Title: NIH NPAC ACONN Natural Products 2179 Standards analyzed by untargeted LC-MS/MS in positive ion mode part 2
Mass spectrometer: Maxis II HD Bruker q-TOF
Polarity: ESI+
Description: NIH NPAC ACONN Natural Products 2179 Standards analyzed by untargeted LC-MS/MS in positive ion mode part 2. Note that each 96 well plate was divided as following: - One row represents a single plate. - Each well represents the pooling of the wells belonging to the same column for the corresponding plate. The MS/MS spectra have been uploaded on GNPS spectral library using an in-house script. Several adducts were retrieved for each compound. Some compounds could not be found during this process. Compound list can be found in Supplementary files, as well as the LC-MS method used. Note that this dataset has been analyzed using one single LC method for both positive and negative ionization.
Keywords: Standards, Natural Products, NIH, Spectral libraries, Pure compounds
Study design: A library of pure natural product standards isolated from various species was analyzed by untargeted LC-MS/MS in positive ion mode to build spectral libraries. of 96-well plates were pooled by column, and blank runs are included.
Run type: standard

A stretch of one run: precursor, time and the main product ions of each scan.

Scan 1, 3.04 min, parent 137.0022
{"mz": [74.013, 77.986, 78.991, 86.002, 86.992, 87.997, 95.009, 95.998, 97.006, 104.014, 106.999, 108.009, 116.006, 125.011], "intensity": [0.06, 0.17, 0.08, 0.21, 0.59, 0.10, 1.00, 0.65, 0.05, 0.45, 0.05, 0.05, 0.11, 0.13]}

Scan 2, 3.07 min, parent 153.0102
{"mz": [78.996, 79.021, 89.905, 89.940, 97.006, 97.030, 101.014, 104.996, 106.993, 108.988, 110.020, 115.016, 117.005, 123.008, 123.978, 140.978, 141.014, 150.960], "intensity": [0.17, 0.17, 0.14, 0.09, 1.00, 0.11, 0.23, 0.10, 0.10, 0.16, 0.42, 0.19, 0.14, 0.09, 0.10, 0.27, 0.38, 0.09]}

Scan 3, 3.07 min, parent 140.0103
{"mz": [78.999, 86.993, 97.008, 98.986, 99.002, 101.995, 106.959, 108.974, 110.009, 117.014, 124.967, 124.988, 125.004, 127.951, 132.999], "intensity": [0.75, 0.16, 0.50, 0.22, 1.00, 0.47, 0.19, 0.25, 0.16, 0.21, 0.27, 0.09, 0.13, 0.12, 0.16]}

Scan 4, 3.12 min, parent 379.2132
{"mz": [91.054, 95.085, 105.068, 117.071, 119.086, 131.084, 143.085, 145.100, 155.089, 157.102, 171.119, 185.096, 189.127, 207.141, 219.138, 237.146, 283.171, 329.174], "intensity": [0.68, 0.43, 0.42, 0.57, 0.78, 0.35, 0.45, 0.92, 0.56, 0.30, 0.33, 0.32, 0.76, 0.45, 1.00, 0.37, 0.68, 0.46]}

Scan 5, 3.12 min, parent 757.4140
{"mz": [121.108, 123.048, 154.982, 159.121, 173.132, 187.075, 189.129, 203.113, 207.141, 219.136, 221.093, 283.168, 311.169, 329.177, 361.201, 379.213, 381.223, 595.431], "intensity": [0.26, 0.27, 0.24, 0.33, 0.34, 0.32, 0.66, 0.35, 0.29, 1.00, 0.49, 0.49, 0.70, 0.92, 0.24, 0.84, 0.27, 0.36]}

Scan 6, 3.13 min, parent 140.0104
{"mz": [78.993, 80.994, 88.988, 97.008, 99.002, 106.953, 108.973, 115.004, 115.022, 117.019, 117.988, 119.004, 124.943, 124.964, 125.003, 126.969, 127.952, 137.940], "intensity": [0.21, 0.15, 0.10, 0.48, 1.00, 0.21, 0.37, 0.10, 0.18, 0.43, 0.09, 0.11, 0.10, 0.13, 0.17, 0.13, 0.17, 0.12]}

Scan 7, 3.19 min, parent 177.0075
{"mz": [76.997, 86.003, 86.996, 87.996, 95.009, 96.005, 97.007, 104.014, 105.014, 116.006, 117.004, 118.002, 125.012, 146.008], "intensity": [0.05, 0.25, 0.19, 0.08, 1.00, 0.20, 0.06, 0.47, 0.13, 0.29, 0.09, 0.09, 0.07, 0.08]}

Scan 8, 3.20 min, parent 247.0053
{"mz": [79.023, 90.902, 99.002, 108.915, 109.976, 125.000, 126.925, 140.994, 143.011, 143.983, 153.894, 159.007, 168.918, 168.991, 171.905, 186.929, 187.002, 189.915], "intensity": [0.09, 0.20, 0.07, 0.10, 0.07, 0.14, 0.08, 0.11, 0.45, 0.35, 0.32, 1.00, 0.24, 0.26, 0.46, 0.64, 0.41, 0.11]}

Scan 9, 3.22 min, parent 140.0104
{"mz": [78.995, 80.990, 88.996, 90.989, 95.012, 97.008, 99.003, 100.006, 101.993, 104.958, 106.010, 106.992, 108.968, 110.010, 110.949, 115.023, 124.964, 125.003], "intensity": [0.23, 0.08, 0.11, 0.13, 0.23, 1.00, 0.73, 0.20, 0.10, 0.12, 0.09, 0.15, 0.18, 0.13, 0.11, 0.10, 0.18, 0.33]}

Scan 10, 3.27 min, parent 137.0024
{"mz": [76.998, 77.987, 78.013, 78.989, 79.017, 86.002, 86.993, 87.928, 91.991, 94.939, 95.009, 95.999, 104.013, 106.997, 109.987, 116.004, 118.920, 118.946], "intensity": [0.29, 0.36, 0.08, 0.13, 0.07, 0.47, 0.92, 0.10, 0.08, 0.06, 1.00, 0.56, 0.69, 0.06, 0.07, 0.50, 0.07, 0.15]}

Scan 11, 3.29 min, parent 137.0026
{"mz": [76.999, 77.988, 86.003, 86.993, 87.025, 95.009, 95.998, 97.004, 104.015, 116.006], "intensity": [0.11, 0.27, 0.38, 0.80, 0.07, 1.00, 0.59, 0.31, 0.76, 0.13]}

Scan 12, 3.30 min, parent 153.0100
{"mz": [74.932, 78.990, 88.962, 90.948, 90.980, 96.990, 97.008, 101.014, 104.958, 106.989, 108.992, 110.018, 115.012, 118.018, 123.006, 136.982, 140.981, 141.021], "intensity": [0.12, 0.18, 0.12, 0.11, 0.38, 0.16, 1.00, 0.45, 0.25, 0.12, 0.12, 0.15, 0.13, 0.23, 0.35, 0.14, 0.65, 0.11]}

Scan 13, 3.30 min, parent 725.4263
{"mz": [135.117, 137.132, 173.133, 175.148, 245.151, 347.187, 435.332, 453.337, 455.350, 555.367, 567.369, 585.378, 586.378, 603.391, 604.393, 605.401, 707.427, 708.427], "intensity": [0.12, 0.06, 0.08, 0.07, 0.06, 0.06, 0.13, 0.08, 0.06, 0.08, 0.16, 0.13, 0.08, 1.00, 0.18, 0.07, 0.16, 0.06]}

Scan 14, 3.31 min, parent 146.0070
{"mz": [71.933, 77.985, 78.016, 86.005, 86.992, 88.966, 90.945, 95.009, 95.999, 97.007, 100.983, 104.014, 105.001, 105.069, 108.954, 116.008, 117.001, 134.920], "intensity": [0.09, 0.08, 0.08, 0.22, 0.30, 0.18, 0.17, 1.00, 0.20, 0.07, 0.08, 0.79, 0.22, 0.07, 0.08, 0.11, 0.09, 0.10]}

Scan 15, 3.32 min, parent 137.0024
{"mz": [77.987, 86.003, 86.993, 87.992, 95.009, 95.998, 96.999, 104.015, 105.006, 108.008, 116.005, 125.009], "intensity": [0.16, 0.19, 0.61, 0.07, 1.00, 0.59, 0.04, 0.27, 0.05, 0.05, 0.16, 0.10]}

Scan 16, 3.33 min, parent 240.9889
{"mz": [84.908, 84.959, 93.075, 102.969, 116.003, 118.937, 120.981, 123.084, 134.981, 138.993, 146.011, 162.975, 180.987, 198.994, 199.156, 207.004, 223.035, 231.092], "intensity": [0.10, 1.00, 0.08, 0.69, 0.10, 0.09, 0.33, 0.07, 0.11, 0.18, 0.08, 0.44, 0.40, 0.18, 0.12, 0.07, 0.10, 0.09]}

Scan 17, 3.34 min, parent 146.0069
{"mz": [70.958, 72.936, 77.978, 78.977, 86.000, 86.995, 90.947, 93.943, 95.009, 95.997, 96.996, 104.013, 106.993, 108.958, 116.907, 124.992, 134.921, 136.919], "intensity": [0.11, 0.19, 0.22, 0.09, 0.39, 0.48, 0.28, 0.11, 1.00, 0.24, 0.16, 0.66, 0.09, 0.21, 0.22, 0.11, 0.36, 0.16]}

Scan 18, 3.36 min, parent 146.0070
{"mz": [77.001, 77.986, 86.001, 86.993, 88.915, 89.901, 90.946, 95.009, 95.941, 95.999, 104.015, 107.989, 108.959, 116.009, 116.907, 118.944, 120.965, 134.918], "intensity": [0.09, 0.17, 0.18, 0.80, 0.12, 0.10, 0.15, 1.00, 0.08, 0.62, 0.58, 0.14, 0.22, 0.18, 0.12, 0.12, 0.10, 0.14]}

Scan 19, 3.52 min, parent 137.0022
{"mz": [77.000, 77.986, 78.985, 86.002, 86.884, 86.993, 95.009, 95.999, 97.004, 98.990, 100.993, 104.018, 105.023, 106.006, 107.007, 116.005, 120.968, 125.009], "intensity": [0.10, 0.15, 0.05, 0.43, 0.06, 0.63, 1.00, 0.66, 0.10, 0.05, 0.06, 0.18, 0.11, 0.06, 0.11, 0.09, 0.12, 0.22]}

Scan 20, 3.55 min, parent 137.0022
{"mz": [73.980, 76.996, 77.989, 78.012, 86.003, 86.992, 87.995, 95.010, 95.113, 95.998, 97.004, 103.909, 104.014, 108.008, 116.004, 120.010, 120.107, 125.010], "intensity": [0.05, 0.09, 0.12, 0.08, 0.31, 0.79, 0.10, 1.00, 0.06, 0.70, 0.11, 0.06, 0.41, 0.05, 0.16, 0.07, 0.05, 0.12]}

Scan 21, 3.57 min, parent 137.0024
{"mz": [69.962, 76.998, 77.987, 78.994, 86.003, 86.992, 87.928, 90.003, 95.009, 95.999, 97.000, 102.952, 104.015, 107.055, 108.998, 116.005, 118.951, 125.011], "intensity": [0.04, 0.09, 0.20, 0.08, 0.40, 0.72, 0.04, 0.04, 1.00, 0.60, 0.14, 0.08, 0.24, 0.05, 0.04, 0.32, 0.08, 0.16]}

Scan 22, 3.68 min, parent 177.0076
{"mz": [76.997, 86.003, 87.000, 91.054, 95.009, 96.007, 104.014, 105.010, 106.998, 116.006, 117.004, 118.001, 125.011, 146.007, 147.006], "intensity": [0.05, 0.19, 0.08, 0.06, 1.00, 0.29, 0.40, 0.07, 0.06, 0.20, 0.35, 0.10, 0.17, 0.11, 0.11]}

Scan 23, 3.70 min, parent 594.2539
{"mz": [85.030, 95.088, 107.087, 135.119, 197.012, 199.145, 215.023, 219.019, 237.028, 239.010, 257.012, 275.024, 369.075, 404.339, 421.350, 455.224, 516.243, 516.754], "intensity": [0.24, 0.24, 0.21, 0.30, 0.36, 0.27, 0.45, 0.30, 0.54, 0.31, 0.24, 0.57, 0.22, 0.24, 0.48, 0.31, 1.00, 0.35]}

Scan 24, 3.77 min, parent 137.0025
{"mz": [72.967, 77.986, 78.993, 82.006, 86.004, 86.993, 87.115, 87.929, 88.000, 95.010, 96.000, 104.016, 106.995, 116.007, 119.917, 119.956, 120.965, 125.012], "intensity": [0.07, 0.24, 0.08, 0.08, 0.32, 1.00, 0.06, 0.16, 0.08, 0.50, 0.59, 0.17, 0.11, 0.22, 0.05, 0.06, 0.14, 0.09]}

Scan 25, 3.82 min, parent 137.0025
{"mz": [76.998, 77.987, 78.012, 78.999, 85.986, 86.004, 86.993, 87.926, 95.009, 95.998, 96.072, 97.005, 99.005, 104.015, 105.017, 109.989, 116.007, 125.014], "intensity": [0.15, 0.44, 0.05, 0.08, 0.08, 0.32, 1.00, 0.06, 0.94, 0.64, 0.07, 0.07, 0.10, 0.49, 0.05, 0.05, 0.19, 0.05]}

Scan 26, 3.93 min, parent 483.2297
{"mz": [91.056, 187.109, 222.079, 234.080, 235.088, 247.087, 248.096, 249.105, 273.099, 275.115, 407.212, 408.213, 435.210, 437.219, 453.218, 465.221, 466.225, 483.229], "intensity": [0.04, 0.05, 0.13, 0.16, 0.12, 0.18, 0.08, 0.05, 0.04, 0.04, 0.21, 0.04, 0.20, 0.06, 0.13, 0.29, 0.08, 1.00]}

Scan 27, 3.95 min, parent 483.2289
{"mz": [131.083, 187.114, 222.080, 234.080, 235.085, 247.087, 248.093, 259.087, 275.118, 301.132, 407.213, 408.215, 435.210, 437.225, 453.225, 465.218, 466.227, 483.229], "intensity": [0.08, 0.12, 0.07, 0.14, 0.25, 0.19, 0.09, 0.06, 0.07, 0.05, 0.16, 0.05, 0.35, 0.12, 0.19, 0.50, 0.09, 1.00]}

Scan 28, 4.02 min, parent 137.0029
{"mz": [76.999, 77.988, 78.005, 80.011, 83.017, 84.962, 86.005, 86.991, 95.010, 95.067, 96.000, 96.999, 104.014, 107.937, 116.004, 125.008], "intensity": [0.35, 0.07, 0.07, 0.05, 0.07, 0.10, 0.49, 0.90, 0.66, 0.07, 1.00, 0.12, 0.96, 0.11, 0.18, 0.05]}

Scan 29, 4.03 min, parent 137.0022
{"mz": [74.014, 74.972, 77.000, 77.986, 78.012, 80.999, 86.004, 86.995, 94.964, 95.009, 95.999, 99.009, 103.994, 104.015, 106.987, 107.019, 108.011, 116.006], "intensity": [0.10, 0.06, 0.11, 0.23, 0.06, 0.12, 0.50, 0.73, 0.04, 0.61, 0.82, 0.06, 0.04, 1.00, 0.06, 0.05, 0.09, 0.30]}

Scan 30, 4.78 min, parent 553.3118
{"mz": [91.055, 223.063, 225.043, 251.045, 252.048, 285.012, 299.060, 307.110, 308.114, 355.070, 363.174, 364.177, 371.098, 419.236, 420.240, 475.299, 476.303], "intensity": [0.06, 0.05, 0.23, 0.85, 0.13, 0.06, 0.09, 0.64, 0.06, 0.12, 1.00, 0.13, 0.05, 0.57, 0.13, 0.42, 0.12]}

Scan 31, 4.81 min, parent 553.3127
{"mz": [79.021, 147.115, 175.012, 225.042, 251.048, 252.050, 307.076, 307.111, 308.108, 363.174, 364.176, 419.236, 420.239, 475.299, 476.305], "intensity": [0.06, 0.06, 0.08, 0.04, 1.00, 0.11, 0.06, 0.43, 0.05, 0.72, 0.13, 0.59, 0.13, 0.24, 0.08]}

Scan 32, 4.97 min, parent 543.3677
{"mz": [78.005, 107.088, 116.974, 132.989, 133.097, 134.040, 149.129, 162.954, 189.080, 217.053, 257.154, 401.353, 443.812, 474.006, 509.338, 509.407, 524.411, 543.369], "intensity": [0.03, 0.02, 0.03, 0.03, 0.03, 0.03, 0.02, 0.04, 0.03, 0.02, 0.03, 0.02, 0.03, 0.03, 0.02, 0.03, 0.02, 1.00]}

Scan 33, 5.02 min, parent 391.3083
{"mz": [77.007, 79.021, 81.000, 87.027, 89.040, 95.019, 97.032, 97.048, 107.965, 115.058, 117.073, 131.090, 135.089, 156.949, 168.062, 315.709, 388.210, 391.307], "intensity": [0.01, 0.10, 0.01, 0.01, 0.01, 0.02, 0.01, 0.02, 0.01, 0.01, 0.02, 0.01, 0.01, 0.01, 0.02, 0.01, 0.01, 1.00]}

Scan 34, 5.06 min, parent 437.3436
{"mz": [95.085, 107.086, 109.103, 133.100, 143.088, 146.116, 147.118, 151.009, 157.101, 159.121, 160.122, 173.097, 173.131, 199.146, 214.147, 281.186, 419.330, 437.343], "intensity": [0.05, 0.03, 0.02, 0.01, 0.02, 0.02, 0.02, 0.01, 0.01, 0.03, 0.01, 0.01, 0.02, 0.02, 0.02, 0.02, 0.08, 1.00]}

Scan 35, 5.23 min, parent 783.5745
{"mz": [209.121, 219.123, 279.232, 315.213, 335.149, 393.296, 394.308, 395.305, 413.269, 414.284, 427.265, 437.205, 437.313, 526.238, 567.328, 627.322, 720.996, 743.003], "intensity": [0.17, 0.08, 0.09, 0.11, 0.13, 1.00, 0.16, 0.11, 0.54, 0.12, 0.10, 0.08, 0.17, 0.08, 0.11, 0.08, 0.08, 0.10]}

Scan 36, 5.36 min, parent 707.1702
{"mz": [226.044, 228.040, 285.013, 286.016, 287.006, 299.062, 301.062, 303.059, 357.063, 373.094, 431.087, 432.094, 707.173], "intensity": [0.01, 0.01, 0.01, 0.01, 0.01, 0.01, 0.01, 0.01, 0.01, 0.01, 0.01, 0.01, 1.00]}

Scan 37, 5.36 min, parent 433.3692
{"mz": [109.106, 115.058, 138.059, 141.010, 151.076, 152.080, 160.006, 163.073, 191.109, 205.123, 213.020, 215.144, 295.162, 297.209, 366.682, 415.360, 416.367, 433.366], "intensity": [0.25, 0.12, 0.17, 0.13, 0.93, 0.18, 0.14, 0.16, 0.27, 0.12, 0.13, 0.12, 0.15, 0.16, 0.15, 1.00, 0.16, 0.61]}

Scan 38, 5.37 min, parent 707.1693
{"mz": [109.100, 115.971, 135.112, 149.144, 225.048, 257.131, 284.031, 287.999, 299.065, 354.341, 355.077, 454.275, 509.038, 541.378, 670.448, 671.488, 675.429, 707.172], "intensity": [0.03, 0.02, 0.02, 0.02, 0.02, 0.02, 0.02, 0.02, 0.02, 0.01, 0.03, 0.02, 0.02, 0.02, 0.02, 0.02, 0.02, 1.00]}

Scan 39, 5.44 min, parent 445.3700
{"mz": [107.087, 109.067, 135.079, 137.061, 149.060, 161.097, 163.075, 165.091, 167.071, 175.111, 177.090, 189.126, 203.113, 221.122, 399.367, 403.364, 417.372, 427.357], "intensity": [0.32, 0.30, 0.27, 0.81, 0.46, 0.32, 0.28, 1.00, 0.61, 0.30, 0.30, 0.32, 0.41, 0.28, 0.37, 0.27, 0.47, 0.90]}

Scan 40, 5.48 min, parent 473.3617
{"mz": [80.015, 85.093, 93.069, 95.083, 105.070, 109.102, 128.043, 139.036, 144.992, 145.101, 161.133, 171.018, 175.018, 219.067, 401.301, 402.305, 429.370, 473.362], "intensity": [0.01, 0.01, 0.02, 0.02, 0.02, 0.01, 0.01, 0.07, 0.01, 0.02, 0.01, 0.01, 0.01, 0.01, 0.21, 0.06, 0.01, 1.00]}

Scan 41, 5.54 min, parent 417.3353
{"mz": [97.100, 119.086, 129.071, 132.092, 153.120, 169.096, 175.101, 215.062, 225.096, 237.111, 253.018, 289.240, 293.041, 311.947, 327.234, 338.345, 369.341, 417.336], "intensity": [0.06, 0.19, 0.08, 0.06, 0.06, 0.07, 0.08, 0.05, 0.05, 0.05, 0.07, 0.05, 0.12, 0.06, 0.05, 0.05, 0.05, 1.00]}

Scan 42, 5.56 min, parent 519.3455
{"mz": [81.072, 93.071, 101.075, 121.101, 131.084, 147.116, 157.102, 161.132, 179.107, 181.048, 181.086, 217.198, 314.134, 389.831, 477.329, 478.318, 479.347, 519.348], "intensity": [0.01, 0.02, 0.01, 0.01, 0.01, 0.01, 0.02, 0.02, 0.01, 0.02, 0.02, 0.01, 0.01, 0.01, 0.02, 0.02, 0.02, 1.00]}

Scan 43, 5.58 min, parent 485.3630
{"mz": [135.080, 151.076, 163.113, 173.096, 176.084, 191.107, 192.110, 229.120, 401.307, 402.311, 485.361], "intensity": [0.12, 0.07, 0.09, 0.07, 0.05, 0.83, 0.07, 0.09, 1.00, 0.18, 0.15]}

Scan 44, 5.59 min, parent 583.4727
{"mz": [81.069, 93.070, 95.085, 107.086, 119.085, 121.103, 123.117, 135.118, 137.097, 151.112, 161.132, 163.113, 179.142, 277.217, 289.253, 307.265, 485.401, 583.473], "intensity": [0.16, 0.13, 0.12, 0.12, 0.09, 0.15, 0.09, 0.20, 0.17, 0.36, 0.14, 0.10, 0.23, 0.66, 0.12, 0.54, 0.15, 1.00]}

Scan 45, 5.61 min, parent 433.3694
{"mz": [95.085, 97.065, 97.102, 99.044, 107.082, 121.063, 139.075, 151.079, 153.093, 155.069, 167.071, 319.294, 343.301, 361.309, 377.343, 391.352, 415.357, 433.369], "intensity": [0.28, 0.13, 0.16, 0.62, 0.22, 0.14, 0.17, 0.22, 0.19, 1.00, 0.13, 0.20, 0.13, 0.42, 0.21, 0.24, 0.30, 0.77]}

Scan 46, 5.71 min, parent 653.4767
{"mz": [81.070, 109.062, 122.094, 163.151, 203.134, 317.210, 318.216, 319.222, 337.282, 373.239, 397.238, 398.242, 399.253, 653.479], "intensity": [0.01, 0.01, 0.01, 0.01, 0.01, 0.05, 0.01, 0.01, 0.01, 0.01, 0.02, 0.01, 0.01, 1.00]}

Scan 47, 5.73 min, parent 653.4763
{"mz": [91.054, 95.072, 317.208, 318.207, 373.238, 397.235, 423.372, 653.479], "intensity": [0.01, 0.01, 0.04, 0.01, 0.02, 0.01, 0.02, 1.00]}

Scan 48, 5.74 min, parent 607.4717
{"mz": [95.087, 109.101, 119.088, 135.113, 145.106, 147.117, 159.119, 269.236, 303.233, 305.255, 313.281, 319.226, 320.223, 321.246, 607.472], "intensity": [0.01, 0.01, 0.01, 0.01, 0.01, 0.01, 0.01, 0.01, 0.01, 0.01, 0.01, 0.02, 0.01, 0.01, 1.00]}

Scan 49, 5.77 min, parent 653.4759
{"mz": [81.069, 95.087, 146.112, 151.118, 155.086, 161.132, 163.112, 177.160, 199.149, 239.171, 317.211, 337.264, 359.274, 373.241, 397.234, 423.365, 424.367, 653.477], "intensity": [0.01, 0.01, 0.01, 0.01, 0.01, 0.01, 0.01, 0.01, 0.01, 0.01, 0.11, 0.01, 0.01, 0.01, 0.01, 0.05, 0.01, 1.00]}

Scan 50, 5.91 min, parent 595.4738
{"mz": [93.072, 95.084, 109.101, 119.086, 121.103, 133.101, 135.118, 147.120, 149.097, 161.133, 189.164, 287.248, 353.283, 389.267, 390.274, 423.362, 424.367, 595.477], "intensity": [0.06, 0.07, 0.14, 0.08, 0.11, 0.12, 0.06, 0.07, 0.10, 0.07, 0.14, 0.07, 0.06, 0.16, 0.06, 0.64, 0.16, 1.00]}

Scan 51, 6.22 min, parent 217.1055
{"mz": [94.901, 100.075, 117.951, 137.922, 153.938, 176.127, 189.939, 217.106], "intensity": [0.04, 0.09, 0.08, 0.05, 0.12, 0.13, 0.11, 1.00]}

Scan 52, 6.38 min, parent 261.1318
{"mz": [74.939, 79.020, 104.910, 110.957, 152.985, 154.946, 164.109, 170.999, 191.983, 203.895, 204.033, 205.115, 214.953, 228.896, 230.076, 231.031, 238.007, 261.130], "intensity": [0.05, 0.04, 0.04, 0.04, 0.10, 0.06, 0.04, 0.21, 0.05, 0.09, 0.04, 0.05, 0.04, 0.09, 0.05, 0.06, 0.05, 1.00]}

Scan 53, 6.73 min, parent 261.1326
{"mz": [82.075, 87.949, 91.054, 124.084, 152.952, 152.988, 154.931, 161.107, 170.995, 173.093, 174.070, 176.001, 184.939, 188.030, 189.005, 199.058, 256.891, 261.133], "intensity": [0.05, 0.05, 0.08, 0.06, 0.05, 0.09, 0.05, 0.05, 0.15, 0.05, 0.05, 0.06, 0.07, 0.07, 0.05, 0.06, 0.09, 1.00]}

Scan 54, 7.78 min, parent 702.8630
{"mz": [90.977, 158.965, 226.952, 294.938, 362.929, 430.917], "intensity": [0.32, 0.45, 1.00, 0.09, 0.30, 0.21]}

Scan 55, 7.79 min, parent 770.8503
{"mz": [90.977, 158.965, 226.952, 294.937, 362.928, 430.916, 498.905], "intensity": [0.35, 0.60, 1.00, 0.07, 0.44, 0.34, 0.12]}

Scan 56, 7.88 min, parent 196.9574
{"mz": [74.922, 79.024, 86.944, 90.949, 97.005, 100.943, 108.964, 109.005, 123.942, 131.952, 134.957, 135.955, 138.953, 140.926, 152.966, 155.946, 168.976, 178.945], "intensity": [0.08, 0.11, 0.08, 0.09, 0.09, 0.12, 0.10, 0.07, 0.15, 0.07, 1.00, 0.10, 0.07, 0.09, 0.40, 0.21, 0.09, 0.09]}

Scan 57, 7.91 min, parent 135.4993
{"mz": [71.928, 72.936, 77.985, 80.014, 81.994, 86.003, 86.980, 86.993, 90.948, 95.010, 95.996, 102.949, 104.013, 105.918, 108.958, 116.006, 116.894, 125.008], "intensity": [0.17, 0.25, 0.09, 0.10, 0.07, 0.47, 0.08, 0.37, 0.43, 1.00, 0.38, 0.09, 0.30, 0.09, 0.22, 0.09, 0.07, 0.07]}

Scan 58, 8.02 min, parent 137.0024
{"mz": [76.998, 77.987, 86.003, 86.993, 90.000, 95.009, 95.999, 104.014, 108.009, 116.006, 116.998, 125.012], "intensity": [0.08, 0.33, 0.31, 0.63, 0.04, 0.91, 1.00, 0.51, 0.04, 0.24, 0.06, 0.11]}

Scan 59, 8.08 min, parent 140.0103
{"mz": [78.956, 78.996, 80.992, 82.956, 88.964, 92.992, 97.006, 99.005, 109.975, 111.026, 115.019, 117.011, 122.968, 122.986, 124.965, 125.008, 126.999, 140.012], "intensity": [0.07, 0.12, 0.30, 0.07, 0.06, 0.18, 1.00, 0.44, 0.07, 0.06, 0.16, 0.18, 0.08, 0.18, 0.31, 0.18, 0.07, 0.06]}

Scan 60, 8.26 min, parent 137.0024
{"mz": [77.984, 79.022, 86.001, 86.965, 86.991, 87.928, 87.991, 90.945, 91.046, 95.009, 95.998, 97.010, 102.955, 104.015, 108.010, 116.005, 118.947, 125.011], "intensity": [0.15, 0.06, 0.46, 0.05, 0.68, 0.16, 0.07, 0.08, 0.06, 1.00, 0.92, 0.12, 0.10, 0.70, 0.22, 0.30, 0.07, 0.05]}
